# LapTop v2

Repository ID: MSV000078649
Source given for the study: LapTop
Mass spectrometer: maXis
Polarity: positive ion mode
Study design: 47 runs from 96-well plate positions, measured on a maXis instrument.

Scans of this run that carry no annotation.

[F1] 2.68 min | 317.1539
VERY STRONG [> 60 %] | 182.0568
STRONG [25–60 %] | 167.0718 179.0355 197.0828 194.0571 178.0614 191.0333 166.0627 181.0482 205.0447 163.0376 135.0412
MEDIUM [5–25 %] | 152.0469 94.0436 235.0556 127.0390 133.0285 209.0801 219.0655 189.0550 191.0672 170.0558 149.0580 151.0766 139.0354 149.0172 206.0603 192.0759 183.0646 236.0665 119.0470 181.0886 248.0583 201.0952 210.0650 153.0593

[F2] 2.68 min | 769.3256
VERY STRONG [> 60 %] | 139.0395
STRONG [25–60 %] | 291.0863 207.0651 123.0433 185.0804 147.0445
MEDIUM [5–25 %] | 501.1532 165.0545 292.0857 197.0767 166.0634 397.1599 154.0620 179.0670 502.1581 208.0671 251.0935 107.9258 273.0762 131.0458 224.1414 179.0993 189.8449 279.0858 137.0699 235.0664 273.0410 274.0723 264.0955 293.0891 303.0390 259.0643 529.1953 133.0640 533.1199 163.0414

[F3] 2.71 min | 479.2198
VERY STRONG [> 60 %] | 185.0798 178.0616 194.0558 209.0816 153.0537
STRONG [25–60 %] | 170.0592 197.0799 227.0898 263.0946 182.0579 167.0704 169.0482 183.0629 181.0859 192.0772 152.0453 251.1246 195.0665 210.0820 251.0966
MEDIUM [5–25 %] | 220.0695 281.1025 166.0642 235.0966 264.0928 179.0665 202.0609 163.0376 221.0783 205.0503 204.0688 233.0419 208.0684 127.0375 196.0703 153.0202

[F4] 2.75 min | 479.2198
VERY STRONG [> 60 %] | 194.0580 182.0573 167.0702 197.0812 209.0809 178.0629
STRONG [25–60 %] | 185.0812 251.0940 153.0539 227.0927 170.0565 195.0620 263.0934 179.0349 221.0768 183.0618 154.0609
MEDIUM [5–25 %] | 168.0692 235.0967 223.0959 189.0513 181.0853 281.1036 206.0565 166.0594 210.0854 198.0843 204.0752 251.1229 192.0782 125.0591 169.0496 236.0693 220.0720 163.0393 137.0585

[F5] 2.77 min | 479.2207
VERY STRONG [> 60 %] | 194.0573 209.0794 167.0706 182.0558 251.1266 153.0546 185.0823
STRONG [25–60 %] | 197.0836 179.0333 178.0597 221.0809 154.0614 195.0612 281.1005
MEDIUM [5–25 %] | 170.0574 125.0586 163.0394 251.0921 227.0910 151.0409 166.0602 137.0612 265.1114 179.0661 181.0881 186.0864 237.0748 263.0939 206.0889 236.0723 283.1419 191.0694 152.0472 198.0842 281.1330 282.0854

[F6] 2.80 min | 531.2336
VERY STRONG [> 60 %] | 251.1302 529.1909 284.1572 241.1418 283.1052 167.0643
STRONG [25–60 %] | 170.0332 447.1612 213.0698 309.1378 430.1156 236.0706 218.1298 280.7493 288.1274 128.0654 194.0408 285.1580 215.0569 257.0914 173.0439 275.0986 177.0085 142.1178 161.0384 233.0957 221.0737 269.0912 360.2503 170.0566 205.0768 311.1576 248.1085 308.0339 352.0432 367.0799

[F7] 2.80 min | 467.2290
VERY STRONG [> 60 %] | 281.1361 251.1259 283.1506
STRONG [25–60 %] | 241.1483 181.0520 252.1292 265.1415 209.0739 140.0460 403.1036 114.0701
MEDIUM [5–25 %] | 268.1201 183.1404 280.9993 112.0740 171.8636 183.1216 325.0750 421.0660 151.0391 200.8698 107.0474 217.0572 235.0451 269.0959 275.1103 153.0760 311.7129 340.0546 267.1581 324.0575 333.1666 134.0661 159.0510 193.0476 282.1346

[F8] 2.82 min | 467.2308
VERY STRONG [> 60 %] | 283.1516 251.1265
STRONG [25–60 %] | 283.1132 181.0487 124.0398
MEDIUM [5–25 %] | 265.1385 267.1503 284.1562 225.1159 223.0978 252.1223 265.0939 287.1203 447.2283 157.0884 292.8791 410.2213 139.0222 165.0502 183.0569 285.0820 149.0660 151.0488 152.0521 160.9980 57.0588 106.0459 199.0812 271.1600 283.0630 153.0600 274.0690 305.1028 305.1283 306.0511 123.0445

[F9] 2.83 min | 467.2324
VERY STRONG [> 60 %] | 283.1501
STRONG [25–60 %] | 251.1258 281.1369 181.0496 127.0413 265.1054 449.1806 265.1392 124.0415 450.1714
MEDIUM [5–25 %] | 297.0765 216.0700 385.1229 429.1305 449.2167 165.0527 167.0309 106.0295 109.0630 115.9553 140.0470 211.8408 122.0373 277.2484 180.0454 245.0795 333.1302 139.0550 158.9858 171.0408 255.1171 167.0669 281.0972 135.1319 212.1448 252.1267

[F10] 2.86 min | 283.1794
VERY STRONG [> 60 %] | 265.1410
STRONG [25–60 %] | 281.1358 165.0883 135.0832 147.0448 169.0052 92.8882 154.0722
MEDIUM [5–25 %] | 60.8913 110.9881 129.0742 168.1145 179.1072 120.0528 185.1046 91.0536 162.0669 107.0907 159.1085 175.1164 223.0054 115.0564 105.0661 161.0584 164.1393 193.1165 206.1144 220.1430 248.1239 95.0781 117.0711 119.0853 132.0588 154.1512 109.0546 191.1128

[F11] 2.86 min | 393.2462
VERY STRONG [> 60 %] | 209.0767
STRONG [25–60 %] | 181.0629 223.1420 151.0829 251.1652 365.6978 167.1011 187.0848 53.9391 198.9941 167.0682 205.0891 250.9636 221.1237 334.1360 269.1377 163.0867 177.0863 229.0111 192.1009 251.1148 339.3469 106.0724 238.9725 117.0563 123.0409 135.8655 146.0296 179.0992 281.1356 109.0691 121.0648 149.0731 237.1133 279.1353 136.0812

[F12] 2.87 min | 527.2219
VERY STRONG [> 60 %] | 283.1500 525.2910 281.1368
STRONG [25–60 %] | 267.1553 267.1209 284.1537 235.0814 265.1400 193.0813 249.1398 268.1663
MEDIUM [5–25 %] | 181.0456 220.0747 282.1368 259.1057 123.0784 465.1776 189.0532 383.1339 269.1361 301.1827 160.8238 245.1166 101.0641 465.0733 272.1758 255.1200 178.1212 245.0699 268.1205 105.0733 174.0733 153.1283 167.0693 175.0743 234.1129

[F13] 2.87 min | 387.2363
VERY STRONG [> 60 %] | 149.0957 207.1365
STRONG [25–60 %] | 95.0857 123.0805 121.1017 119.0848 189.1240
MEDIUM [5–25 %] | 179.1422 147.1173 107.0835 109.0988 385.1813 159.0803 105.0695 385.2213 174.1062 121.0632 151.0820 133.1002 150.0990 165.1280 163.1115 161.1316 297.0797 184.0644 166.1299 285.0636 116.0562 131.0826 123.1213 181.0886 92.0869 155.1057 156.0925 181.0529 97.0338

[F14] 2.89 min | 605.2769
VERY STRONG [> 60 %] | 443.1721 265.1413 305.1329 267.0736
STRONG [25–60 %] | 181.0416 428.1504 427.1354 205.0482 366.1450 412.1451 283.1471 249.1155 347.1088 293.1015 182.0974 288.1538 307.1142 163.0708 188.0924 221.0710 144.0896 445.1676 220.0838 364.7854 157.8717 201.0498 201.0060 300.1549 123.0497 150.1237 269.0809 345.1406 505.8727 185.0633 241.0889 207.1055

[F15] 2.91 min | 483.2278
VERY STRONG [> 60 %] | 481.2612
STRONG [25–60 %] | 297.1685 283.1528 295.1451 283.1156 295.1160 181.0468
MEDIUM [5–25 %] | 122.0382 265.1412 137.0678 188.9882 251.1263 286.2030 167.0334 179.1445 297.1157 353.1967 154.1043 211.9825 244.0717 91.0517 182.1593 208.0661 149.0600 191.0798 237.0614 253.1484 282.1453 335.2020 294.1838 268.1514 108.9550 329.1364 121.0638 166.0761 299.1157

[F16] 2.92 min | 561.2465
VERY STRONG [> 60 %] | 307.1223 181.0488 283.1492 377.1603 173.0557 153.0496 231.0634 301.1276 113.0592
STRONG [25–60 %] | 196.0736 481.2504 63.9644 145.0581 284.1177 377.2260 177.0904 179.1498 207.0920 287.1474 323.1808 102.0601 303.1227 322.1057 479.2153 205.1307 218.0268 368.1166 398.1325 202.1172 203.1051 262.1016 307.2071 323.1380 357.2031 149.0465 175.0740

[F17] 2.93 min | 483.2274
VERY STRONG [> 60 %] | 481.2643
STRONG [25–60 %] | 283.1482 137.0603 297.1681 265.1403 295.1137 195.0948 372.1492 263.1291 297.1253 223.0917 299.1475 283.1183
MEDIUM [5–25 %] | 150.0607 267.0974 219.0618 299.1090 267.1311 197.0802 204.1722 266.1463 138.0761 181.0495 278.1830 282.1404 311.1549 389.0627 240.1208 169.0984 295.1428 337.1017 169.0751 203.0880 109.0682 121.0639 125.0276

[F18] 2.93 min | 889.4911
VERY STRONG [> 60 %] | 265.1444
MEDIUM [5–25 %] | 247.1329 266.1464 193.0858 217.1215 199.1149 211.1143
WEAK [≤ 5 %] | 175.0748

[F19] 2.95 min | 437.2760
VERY STRONG [> 60 %] | 139.0398 123.0433 181.0476
STRONG [25–60 %] | 137.0581 203.0682 307.1652 249.1132 201.0613 109.0318 175.0718 190.0723 169.0647 182.0594 127.8966 146.9877
MEDIUM [5–25 %] | 110.9773 375.8369 143.0509 164.0374 272.0349 278.3154 353.1295 91.0479 171.8739 159.1086 227.0773 231.1135 368.1433 199.0980 110.0381 123.0785 146.0705 163.1117 171.0536 237.0767 96.0423

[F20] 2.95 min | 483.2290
VERY STRONG [> 60 %] | 481.2611
STRONG [25–60 %] | 283.1534
MEDIUM [5–25 %] | 137.0596 281.1355 215.1442 267.1555 151.0430 282.1361 295.1133 297.1765 239.1118 180.1066 265.1312 182.0439 210.1567 237.0915 295.1498 225.1022 139.0737 193.0972 266.0789 351.1703 140.0369 343.3295 462.3286 211.0715 116.0580 207.0881 255.1309 152.0672 189.0948 326.1092 215.0713 275.0692 291.1798 224.0847

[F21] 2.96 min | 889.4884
VERY STRONG [> 60 %] | 265.1426
MEDIUM [5–25 %] | 193.0861 266.1475 217.1216 247.1330 593.1827 467.1833 175.0718 229.1190 549.1561 199.1088 564.1608 265.1105 138.0952 355.2252 231.1195 420.1603 181.1034 379.0958 154.1784 211.0830 313.0939 457.1184 128.0610 154.1216 171.8869 177.1277 193.1193 194.0843 211.1154 178.0947 192.8624 293.9485 337.1563 470.1777 130.0646

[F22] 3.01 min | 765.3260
VERY STRONG [> 60 %] | 603.2038
STRONG [25–60 %] | 604.2072 601.1783 295.1256 449.1702 333.2060 440.1465 437.1960 563.1783 405.1657 413.2187 205.0508 243.0722 193.0576 220.0957 340.0907 577.8499 181.0523 274.1422 333.1733 383.2242 405.1938 423.3453 483.1805 318.0852 325.1412 163.0430 166.0555 188.1115 231.0256 561.1650 188.0734 285.0470 292.6916 395.1675 179.1098

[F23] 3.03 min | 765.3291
VERY STRONG [> 60 %] | 603.2031
STRONG [25–60 %] | 604.2072 602.1986 601.1815
MEDIUM [5–25 %] | 584.1891 154.1252 519.1395 573.1913 69.0673 181.0508 587.1674 604.2774 605.2205 450.1462 314.2242 247.0471 441.1412 105.0712 440.1428 97.0289 271.1302 147.1250 497.2302 425.1129 187.0929 193.0943 499.1941 114.0020 734.2367 145.0149 206.0544 273.1148 365.0781 397.1388 492.1824 549.1490

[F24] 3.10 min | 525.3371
VERY STRONG [> 60 %] | 181.0487
STRONG [25–60 %] | 151.0387 267.1578
MEDIUM [5–25 %] | 185.0829 281.1362 323.1390 283.0807 299.1455 283.1567 337.1089 153.0541 265.1372 351.1535 165.0898 295.1559 182.0528 159.0810 292.1273 206.9862 318.1587 208.1350 204.0925 353.1977 363.0522 523.2620 131.0512 199.0682 219.1045 351.1644 106.0315 152.1089 161.0637 189.0538 215.0859 186.0907 212.0798

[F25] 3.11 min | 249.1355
VERY STRONG [> 60 %] | 115.0554
STRONG [25–60 %] | 128.0628 141.0724 116.0594 172.0500 204.0784 156.0603 157.0643 129.0704 189.0559 203.0669 171.0420 160.0512 161.0594
MEDIUM [5–25 %] | 159.0805 171.0804 105.0686 145.0625 132.0541 144.0558 133.0594 143.0461 152.0566 170.0756 199.0772 117.0669 173.0651 187.0793 198.0667 127.0502 143.1127 201.0472 174.0719 102.0468 76.0354 202.0890

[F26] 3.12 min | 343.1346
VERY STRONG [> 60 %] | 181.0493
STRONG [25–60 %] | 341.1905
MEDIUM [5–25 %] | 110.0381 140.0454 163.1091 128.0676 155.0696 105.0347 109.0982 153.0534 141.0695 252.0801 182.0499 211.0773 220.1018 241.1262 202.0861 103.0549 200.0756 123.0467 155.0389 105.8964 108.0244 125.0274 171.0849 151.0781 341.2618 146.0388 166.0249 179.0168 95.0833 101.0321 127.1040 150.0216 165.0596 225.1367

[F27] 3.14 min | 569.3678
VERY STRONG [> 60 %] | 181.0504
STRONG [25–60 %] | 249.1111 267.1529 325.2002 305.1333 323.1523 123.0454
MEDIUM [5–25 %] | 159.0823 213.0422 293.1374 339.1764 326.1769 284.1646 234.0703 251.1245 164.0221 272.1759 145.0629 263.0545 292.1137 64.9350 239.0705 269.1823 366.1505 368.1433 311.1820 315.1125 401.1519 129.1012 178.0576 233.0782 311.0494 322.1305 411.2931 139.0432 205.0908

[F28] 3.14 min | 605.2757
VERY STRONG [> 60 %] | 365.1399 281.1483
STRONG [25–60 %] | 443.1710 442.1605 367.1932 189.0526 165.0935 339.1769 248.1440 335.1492 365.1888 323.1422 267.1561 307.1512 185.0370 333.1278 279.1340 427.1244 307.1147 319.1183 603.3555 160.9777 219.0955 439.1460
MEDIUM [5–25 %] | 428.1647 576.2501 202.1116 271.0848 306.1193 69.8895 337.1651 366.1555 156.1526 191.0605 205.0396 235.1425

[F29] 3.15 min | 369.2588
VERY STRONG [> 60 %] | 367.2110
STRONG [25–60 %] | 351.2112 367.1698 211.1103 352.2182 271.7168 108.9612 116.0653 179.0673
MEDIUM [5–25 %] | 115.0587 278.9129 173.1301 211.0888 219.0763 223.1450 133.1029 199.0951 351.1405 228.1844 265.1386 98.0561 214.2584 109.0650 192.0899 236.1467 107.0524 166.0966 251.0645 349.1857 237.0889 146.1018 245.0699 325.1428 131.0871 155.0886 182.0493

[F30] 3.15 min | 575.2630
VERY STRONG [> 60 %] | 167.0710 287.0550
STRONG [25–60 %] | 181.0509
MEDIUM [5–25 %] | 335.1498 249.1125 107.0516 181.0838 323.1478 217.0832 173.0584 387.1436 573.2800 233.0826 351.1748 307.1470 142.0236 193.0447 118.9659 205.1421 417.1505 123.0498 393.0695 527.1885 145.0641 230.1622 327.2222 147.0407 573.1977 174.0733 129.0235 102.0460 270.1424 100.0431 213.0501 355.1614 228.0792

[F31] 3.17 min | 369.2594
VERY STRONG [> 60 %] | 367.2025
STRONG [25–60 %] | 349.1679
MEDIUM [5–25 %] | 351.2027 223.0916 81.9859 181.0480 134.1028 237.0858 153.0767 95.0519 109.0338 133.0662 200.8412 110.9756 97.0643 120.0790 149.1308 155.0116 167.1082 227.0893 132.0543 161.1191 352.1735 109.1003 173.0857 192.1175 107.0496 350.1983 197.1136 201.0191 223.8050 137.0200 149.0562 214.1188 129.0687 169.0543

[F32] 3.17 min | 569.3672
VERY STRONG [> 60 %] | 249.1129 181.0471
STRONG [25–60 %] | 325.2006 307.1496 309.1291 137.0596 309.1684 323.1459 387.1323 182.0562 325.1440 305.1404 308.1575 290.0916 291.1239
MEDIUM [5–25 %] | 365.1254 289.1449 167.0713 311.1790 335.1784 267.1539 58.0166 567.2963 111.0622 246.0672 110.0996 153.0570 283.0581 158.0643 357.1204 110.0370 163.0339 266.0822 281.1470 345.1816 367.1406

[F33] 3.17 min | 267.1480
VERY STRONG [> 60 %] | 115.0538 128.0623 144.0559 116.0599
STRONG [25–60 %] | 161.0598 187.0754 129.0682 158.0700 141.0695 171.0447 170.0726 204.0801 173.0594 189.0526 157.0669 132.0568 249.1103 145.0613 159.0821 203.0723 131.0497 117.0698 155.0503 231.1026 217.0869
MEDIUM [5–25 %] | 189.0858 146.0721 160.0532 131.0848 171.0777 219.1062 91.0557 148.0485 174.0651 147.0408 147.0874

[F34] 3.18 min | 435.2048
VERY STRONG [> 60 %] | 181.0497 167.0697
STRONG [25–60 %] | 233.0800
MEDIUM [5–25 %] | 182.0536 145.0623 152.0475 218.0608 153.0563 110.0349 161.0580 107.0502 201.0563 172.0527 217.0872 157.0634 206.0888 355.1194 188.0779 117.0730 173.0550 209.1078 249.1067 128.0653 337.0620 158.0718 115.0545 138.0335 200.0475 221.0714 234.0874 263.0667 129.0674 158.0343 142.0266 144.0578 191.1059

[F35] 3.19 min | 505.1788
VERY STRONG [> 60 %] | 133.1002 191.1440
STRONG [25–60 %] | 137.0959 181.0483 121.1020 209.1522 167.0663
MEDIUM [5–25 %] | 135.0818 149.1350 107.0857 138.1025 265.1383 267.1542 265.1090 177.1638 163.1499 107.0446 447.1373 149.0983 120.0877 165.0577 173.0333 263.0599 134.1111 365.0858 91.0783 138.0308 163.0355 210.1163 215.0684 326.0937 119.0809 351.0958 117.0757 150.1383 205.0453

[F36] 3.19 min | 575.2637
VERY STRONG [> 60 %] | 167.0692 387.1447 417.1527
STRONG [25–60 %] | 181.0479 287.0578 307.1511 235.0953 335.1522
MEDIUM [5–25 %] | 305.1378 106.0397 411.0956 323.1444 109.0608 249.1133 573.2894 151.0324 429.1631 331.1259 289.1423 546.1694 117.0670 221.0823 294.1379 291.1218 205.0854 427.1275 263.1224 107.0818 144.8522 240.1206 122.0658 299.0544 312.1516 365.2075 391.1676 129.0732

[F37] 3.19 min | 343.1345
VERY STRONG [> 60 %] | 181.0484
MEDIUM [5–25 %] | 138.0275 108.0212 125.0203 153.0565 182.0490 140.0470 341.1913 110.0340 93.0320 97.0280 142.0231 341.2456 323.1808 105.0478 169.0382 125.0621 225.1218 313.1467 118.0459 145.0701 259.9865 331.1151 106.9549 167.0770 54.9427 168.0397 171.0328 211.9217 109.0712 161.0660 91.8695 189.0826 209.1120 122.0570 156.0780

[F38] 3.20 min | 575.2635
VERY STRONG [> 60 %] | 167.0690 181.0508
STRONG [25–60 %] | 173.0594 307.1515 291.1204 387.1434
MEDIUM [5–25 %] | 335.1535 233.0818 287.0632 173.0839 311.1441 151.0414 145.0656 205.0853 367.0910 123.0432 357.0865 573.2393 124.1308 289.1490 151.0805 241.1169 443.1686 118.0999 177.0530 132.0588 161.0610 163.0405 201.0522 205.0440 288.0529 177.0216 183.0793 198.0891 246.0827 259.1378

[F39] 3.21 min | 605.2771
VERY STRONG [> 60 %] | 442.1568 291.1164 443.1678 307.1534 277.1018 444.1681
STRONG [25–60 %] | 189.0531 335.1531 337.1623 267.1562 181.0528 265.1431 477.1345 323.1454 365.1933 309.0960 321.1376 389.1251 137.0594 351.1799 293.1374 399.1604 308.1488 309.1649 325.0962 428.1386 129.0702 185.0721 288.2216 136.1165 291.1533 427.1364 444.1005 167.0715 106.0310 132.8369

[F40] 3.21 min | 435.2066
VERY STRONG [> 60 %] | 181.0499
STRONG [25–60 %] | 167.0710 233.0787
MEDIUM [5–25 %] | 168.0708 295.0960 151.0398 252.0746 153.0520 293.0773 144.0515 124.0543 107.0495 189.0929 182.0457 205.0882 218.0587 221.0795 147.0431 251.1151 176.0506 267.1579 191.1085 247.0747 110.0328 273.0757 417.1602 172.0526 128.0605 135.0474 354.0979 204.1038 175.0781 152.0435 138.0276 96.0599 119.0435
